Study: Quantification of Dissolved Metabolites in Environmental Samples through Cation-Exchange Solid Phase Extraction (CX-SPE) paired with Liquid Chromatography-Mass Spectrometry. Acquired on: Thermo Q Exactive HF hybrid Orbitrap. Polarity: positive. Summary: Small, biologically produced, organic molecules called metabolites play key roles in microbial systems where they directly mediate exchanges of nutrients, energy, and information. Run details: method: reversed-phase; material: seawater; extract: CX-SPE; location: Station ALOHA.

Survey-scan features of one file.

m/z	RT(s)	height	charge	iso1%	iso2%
366.373	815	7.5e5	1	24	4
531.408	832	8.4e5	1	32	6
111.021	838	6.8e5	-	-	-
382.441	861	9.4e5	1	28	-
537.536	866	1.5e6	1	34	6
532.440	877	6.8e6	1	34	5
537.395	877	3.3e6	1	33	5
515.413	877	3.3e6	1	35	5
560.471	877	1.5e6	1	34	5
614.518	877	5.3e5	1	45	10
92.037	877	6.5e5	-	-	-
111.021	879	6.8e5	-	-	-
512.504	883	9.7e5	1	33	7
565.567	887	1.2e6	1	36	8
663.454	893	2.0e6	1	46	11
680.481	893	1.8e6	1	44	11
708.512	893	8.3e5	1	49	11
540.536	918	7.9e5	1	36	8
100.113	954	4.5e6	1	7	-
282.131	1038	5.3e5	-	-	-
144.982	1072	6.8e5	-	-	-
225.196	1076	2.5e6	-	-	-
111.092	1078	2.5e7	1	5	-
126.103	1078	5.5e6	-	-	-
153.113	1078	3.7e6	-	-	-
151.098	1078	3.5e6	1	8	5
138.103	1078	2.2e6	1	8	-
165.114	1078	1.9e6	-	-	-
192.124	1078	1.5e6	-	-	-
114.103	1078	1.3e6	-	-	-
178.109	1078	1.3e6	-	-	-
152.118	1078	1.1e6	-	-	-
167.129	1078	1.1e6	-	-	-
125.107	1078	1.0e6	-	-	-
155.129	1078	9.8e5	-	-	-
190.109	1078	9.7e5	-	-	-
99.092	1078	9.5e5	-	-	-
139.123	1078	8.8e5	-	-	-
180.149	1078	7.9e5	-	-	-
140.118	1078	7.7e5	-	-	-
194.140	1078	6.6e5	-	-	-
179.129	1078	6.3e5	-	-	-
166.134	1078	5.7e5	-	-	-
128.118	1079	2.7e6	1	5	-
113.108	1079	2.6e6	1	7	-
150.103	1079	2.1e6	-	-	-
174.090	1079	8.2e5	-	-	-
129.102	1079	7.9e5	-	-	-
154.134	1079	7.4e5	-	-	-
114.092	1079	5.4e5	-	-	-
182.165	1079	5.3e5	-	-	-
